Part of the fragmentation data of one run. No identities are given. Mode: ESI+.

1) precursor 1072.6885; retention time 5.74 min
strong (>30%): 643.420 661.438 1054.719
medium (5-30%): 592.390
weak (<5%): 625.529 889.586 907.719 1014.793 1036.602 1055.643

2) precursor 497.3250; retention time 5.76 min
strong (>30%): 109.101 135.117 147.080 343.190 355.190 395.257 461.305 479.315 497.329
medium (5-30%): 123.116 239.091 377.245 411.251 423.252

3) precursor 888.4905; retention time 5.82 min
strong (>30%): 120.080 219.149 247.143 248.147 295.143 296.146 350.193 394.211 395.214 396.217 449.261
medium (5-30%): 220.152 349.190 450.265

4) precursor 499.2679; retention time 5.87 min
strong (>30%): 481.265
medium (5-30%): 133.025 147.049 299.098 335.151 365.084 431.250 463.228 482.306
weak (<5%): 153.033 317.117 413.228 425.211 443.227

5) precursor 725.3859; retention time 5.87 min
strong (>30%): 657.391 669.323 707.436
medium (5-30%): 347.154 585.296 599.342 623.370 637.385 641.378 656.471 667.493 689.460 706.596 708.436

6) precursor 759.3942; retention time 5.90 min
strong (>30%): 220.133 248.127 467.253
medium (5-30%): 202.122 321.195 349.189 396.179 495.247
weak (<5%): 230.117 230.248 496.257

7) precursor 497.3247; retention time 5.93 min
strong (>30%): 239.091 289.142 307.153 327.195 355.190 395.257 405.242 423.253 461.304 479.315 497.328
medium (5-30%): 135.117 339.194 367.190

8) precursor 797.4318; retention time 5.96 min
strong (>30%): 630.393 779.484
medium (5-30%): 535.348 536.326 646.431 665.360 686.362 751.478 753.508 780.410
weak (<5%): 518.310 553.274 600.471 761.481

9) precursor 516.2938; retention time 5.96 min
strong (>30%): 290.268
medium (5-30%): 113.059 133.100 147.080 242.247 271.153 274.273 498.379
weak (<5%): 109.101 135.079 135.117 165.091 480.318 498.279

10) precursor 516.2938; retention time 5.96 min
strong (>30%): 498.329 499.280
medium (5-30%): 274.221 290.208 448.250 480.369 481.320
weak (<5%): 271.221 428.054 430.296 460.289 471.307 472.388 482.278

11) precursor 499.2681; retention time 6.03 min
strong (>30%): 335.169 481.275
medium (5-30%): 133.048 147.008 153.020 299.096 317.230 431.222 463.304
weak (<5%): 171.048 365.202 425.243 453.381 482.223

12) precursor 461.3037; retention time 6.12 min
strong (>30%): 351.214 377.283 405.277 419.294 443.316
medium (5-30%): 307.239 335.250 339.243 353.220 359.284 391.277 393.271 425.362 433.316

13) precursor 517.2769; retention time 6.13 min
strong (>30%): 461.230 499.292 500.295
medium (5-30%): 353.153 377.261 447.263 449.351 481.344
weak (<5%): 415.255 429.245 433.268 459.247 463.237 471.384

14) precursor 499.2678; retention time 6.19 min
strong (>30%): 335.165 481.260
medium (5-30%): 147.034 153.036 171.032 299.109 317.152
weak (<5%): 431.341 463.268 481.871

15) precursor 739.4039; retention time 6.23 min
strong (>30%): 671.433 683.382 721.500
medium (5-30%): 305.138 361.224 599.379 637.428 655.443 664.602 665.480 670.574 703.461 720.697
weak (<5%): 684.144

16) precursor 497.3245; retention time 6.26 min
strong (>30%): 239.091 423.252 429.262 461.304 479.315 497.328
medium (5-30%): 135.117 147.080 289.143 307.153 395.257 401.268 405.241 411.252

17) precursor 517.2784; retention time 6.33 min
strong (>30%): 499.282
medium (5-30%): 353.156 377.216 429.303 447.316 449.227 461.286 465.316 481.326 500.297
weak (<5%): 415.225 431.301 463.333 483.385

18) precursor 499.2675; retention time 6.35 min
strong (>30%): 335.139 481.229
medium (5-30%): 147.020 153.008 171.064 299.084 317.131
weak (<5%): 123.023

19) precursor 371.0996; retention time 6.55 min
strong (>30%): 266.998 285.009 355.069
medium (5-30%): 149.044 179.034 233.080 281.050 299.090 315.122 339.037 353.172 353.244
weak (<5%): 251.092 315.158

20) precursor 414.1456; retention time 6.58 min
strong (>30%): 358.101 395.286 396.281
medium (5-30%): 288.057 289.090 290.191 329.240 344.253 345.218 346.162 357.150 367.209 386.357 397.339

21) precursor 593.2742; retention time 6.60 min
strong (>30%): 575.337
medium (5-30%): 401.174 457.220 491.286 523.360 525.362 533.315 534.401 535.330 537.307 557.340 565.422 574.507 576.294

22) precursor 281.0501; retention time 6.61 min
strong (>30%): 245.134 263.166
medium (5-30%): 225.125 235.212 246.251 264.215
weak (<5%): 135.152 163.124 170.214 171.175 197.156 211.149

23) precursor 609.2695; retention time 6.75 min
strong (>30%): 590.519 591.408
medium (5-30%): 525.410 539.428 541.378 549.352 550.449 551.352 553.313 565.331 573.424 577.262 592.408 600.198

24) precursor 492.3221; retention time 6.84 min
strong (>30%): 474.275 475.269 483.854
medium (5-30%): 436.257
weak (<5%): 280.315 392.700 420.292 424.305 429.313 432.358 447.365 456.306 457.373 476.182

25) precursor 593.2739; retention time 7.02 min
strong (>30%): 533.274 593.281
medium (5-30%): 534.272 575.412
weak (<5%): 457.209 507.260 509.199 524.313 525.377 547.347 557.363 565.410 574.630 576.443

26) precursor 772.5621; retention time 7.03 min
strong (>30%): 298.235 754.611
medium (5-30%): 245.228 280.198 419.334 475.340 704.511 736.461 753.892 755.570
weak (<5%): 263.290 281.227 714.578 737.526

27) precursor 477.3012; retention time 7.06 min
strong (>30%): 420.245 421.197 459.321
medium (5-30%): 364.152 365.164 419.498
weak (<5%): 353.213 393.228 409.212 431.292 433.243 441.340 449.341 460.196

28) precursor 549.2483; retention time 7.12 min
strong (>30%): 481.324 503.288 521.283 531.339
medium (5-30%): 413.224 425.258 461.301 463.316 479.373 493.355 513.222 522.289 530.453 532.206

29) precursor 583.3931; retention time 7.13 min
strong (>30%): 515.368 565.389
medium (5-30%): 429.335 447.291 459.308 497.374 514.535 547.425 564.440
weak (<5%): 443.319 495.363 513.452 527.367 583.398

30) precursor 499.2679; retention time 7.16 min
strong (>30%): 335.138 481.281
medium (5-30%): 147.035 153.040 171.040 299.141 317.135
weak (<5%): 279.064 335.763 431.256 443.384 463.250 480.374

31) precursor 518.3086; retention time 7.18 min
strong (>30%): 133.101 147.080 148.083 274.275 290.271 316.285 348.119 351.117 518.316
medium (5-30%): 248.236 276.207 365.305 444.231 461.329

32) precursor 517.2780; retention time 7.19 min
strong (>30%): 499.316
medium (5-30%): 353.164 429.287 431.282 449.192 461.212 481.240 500.354
weak (<5%): 335.167 415.272 433.284 447.264 457.309 498.360

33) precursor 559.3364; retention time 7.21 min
strong (>30%): 541.370
medium (5-30%): 290.267 355.107 490.459 491.408 501.364 503.314 523.339 540.371 542.316 550.334 551.030
weak (<5%): 457.361 513.274

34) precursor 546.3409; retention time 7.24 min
strong (>30%): 353.177 483.292 501.229
medium (5-30%): 335.193 528.395 529.361
weak (<5%): 189.066 337.224 499.537 510.411 527.493

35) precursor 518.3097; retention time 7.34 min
strong (>30%): 500.324 501.243
medium (5-30%): 353.089 433.304 483.343
weak (<5%): 274.302 290.213 430.303 450.315 462.212 482.365 490.368

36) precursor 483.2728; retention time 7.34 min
strong (>30%): 335.183 465.345
medium (5-30%): 133.048 147.050 153.051 171.051 299.122 301.154 317.236 319.185 447.279 466.385
weak (<5%): 255.159 415.270

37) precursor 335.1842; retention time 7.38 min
strong (>30%): 147.026 153.009 171.003 317.185
medium (5-30%): 85.115 109.123 111.058 123.004 135.033 165.087 279.031 299.133
weak (<5%): 107.123 125.148

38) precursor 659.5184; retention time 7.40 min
strong (>30%): 642.459 643.496
medium (5-30%): 496.415 582.408 592.323 597.307 600.522 602.501 604.265 614.594 624.546 625.481
weak (<5%): 591.449 628.435

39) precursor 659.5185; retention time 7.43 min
strong (>30%): 641.465 642.511
medium (5-30%): 495.214 581.572 591.428 599.480 601.362 623.435
weak (<5%): 299.275 500.532 563.438 567.548 583.525 627.541

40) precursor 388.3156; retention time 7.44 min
strong (>30%): 290.205 370.218 371.153
medium (5-30%): 143.059 242.131 267.182 272.263 274.254 304.035 318.173 320.153 332.144 333.177 360.284

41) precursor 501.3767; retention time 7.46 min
strong (>30%): 409.321 427.357 483.350
medium (5-30%): 353.287
weak (<5%): 335.263 371.233 433.340 465.375 484.107

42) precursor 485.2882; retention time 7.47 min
strong (>30%): 133.056 351.136 467.303
medium (5-30%): 123.013 147.036 169.014 187.082 279.043 303.200 333.096 335.162 417.210 449.296 466.314

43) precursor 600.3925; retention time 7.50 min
strong (>30%): 532.370 582.348 583.364
medium (5-30%): 463.483 464.277 476.265 496.364 497.289 514.334 515.368 531.372 534.444 564.414 565.346

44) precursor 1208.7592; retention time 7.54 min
strong (>30%): 1063.629 1190.843 1191.717
medium (5-30%): 663.433 679.501 1003.744 1078.303 1095.628 1131.856 1133.743 1150.898 1165.841 1177.035 1199.197

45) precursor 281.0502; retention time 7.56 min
strong (>30%): 245.262 263.176
medium (5-30%): 225.072 246.236 264.281
weak (<5%): 171.115 184.229 190.169 197.086 209.189 221.149 231.155 239.123 262.299

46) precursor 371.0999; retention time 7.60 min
strong (>30%): 266.999 285.009 355.069
medium (5-30%): 149.045 247.096 281.050 299.062 339.038
weak (<5%): 179.033 233.081 268.977 303.121 315.158 353.167

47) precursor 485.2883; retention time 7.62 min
strong (>30%): 133.073 351.158
medium (5-30%): 147.065 169.022 187.047 279.095 285.186 333.181 335.172 467.350
weak (<5%): 139.020 243.128 303.160 315.199

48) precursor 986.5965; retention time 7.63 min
strong (>30%): 968.649 969.627
medium (5-30%): 485.318 502.352 862.596 902.596 917.383 918.590 935.647 940.645 942.700 950.806 954.742 970.724

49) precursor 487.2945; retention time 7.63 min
strong (>30%): 133.038 134.041 353.225 469.319
medium (5-30%): 135.147 147.027 169.012 334.190 335.140 336.224 337.159 351.211 352.199 468.354

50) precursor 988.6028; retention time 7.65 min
strong (>30%): 970.662
medium (5-30%): 504.333 626.470 746.422 756.325 905.648 917.486 919.308 920.614 930.611 952.702 953.878 956.743 971.750

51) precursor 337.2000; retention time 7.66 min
strong (>30%): 133.040 149.032 171.031 189.015
medium (5-30%): 153.027 301.193 319.201
weak (<5%): 85.120 99.137 111.131 187.066 201.157 217.046 320.316

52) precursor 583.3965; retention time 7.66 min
strong (>30%): 497.320 515.356 565.414
medium (5-30%): 357.190 375.197 391.254 441.276 443.377 447.286 459.260 514.516 523.233 547.388 564.680

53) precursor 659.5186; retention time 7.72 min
strong (>30%): 641.492 642.521
medium (5-30%): 155.107 172.047 459.317 460.344 591.398 603.376 623.422
weak (<5%): 188.139 495.290 536.496 601.529 624.498

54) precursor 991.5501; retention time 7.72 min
strong (>30%): 507.269
medium (5-30%): 827.154
weak (<5%): 149.012 162.826 174.898 291.898 307.973 324.654 505.300 571.189 579.987 831.849 963.456 988.367

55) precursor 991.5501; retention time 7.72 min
strong (>30%): 507.287
medium (5-30%): 973.646
weak (<5%): 843.560 972.768 974.738

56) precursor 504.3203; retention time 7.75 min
strong (>30%): 133.101 208.084 217.158 262.120 282.129 445.266 454.351
medium (5-30%): 100.105 125.059 130.965 132.010 227.058 334.308 453.677

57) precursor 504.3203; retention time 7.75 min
strong (>30%): 430.300 486.405 487.347 504.324
medium (5-30%): 356.361 445.379 454.422 469.418
weak (<5%): 274.302 431.293 436.398 460.397 472.352 496.089

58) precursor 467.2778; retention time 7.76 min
strong (>30%): 133.016
medium (5-30%): 147.021 213.041 231.055 279.094 319.150 333.134 449.260
weak (<5%): 281.174 285.096 303.185 317.161 421.294 448.488

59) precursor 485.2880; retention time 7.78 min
strong (>30%): 133.037 351.155
medium (5-30%): 147.048 151.046 169.044 187.040 303.191 333.243 335.192 467.340
weak (<5%): 243.166 279.099 285.115 315.119

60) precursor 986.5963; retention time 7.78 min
strong (>30%): 968.545 969.720
medium (5-30%): 332.255 443.429 607.529 649.433 657.376 793.371 918.295 928.647 941.018 950.882 951.782 982.349

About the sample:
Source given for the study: soil microbial community
Mass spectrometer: LTQ Orbitrap Velos Pro
Preparation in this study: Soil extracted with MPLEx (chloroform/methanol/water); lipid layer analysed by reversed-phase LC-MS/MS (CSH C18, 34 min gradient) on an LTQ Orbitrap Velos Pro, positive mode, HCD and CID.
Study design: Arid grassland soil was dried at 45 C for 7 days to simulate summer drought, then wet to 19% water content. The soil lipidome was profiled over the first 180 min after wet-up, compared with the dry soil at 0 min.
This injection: time: 90 min after wet-up; treatment: rewetting with water to 19% gravimetric water; material: arid grassland soil; method: LC-MS/MS positive mode, reversed-phase lipidomics
Project: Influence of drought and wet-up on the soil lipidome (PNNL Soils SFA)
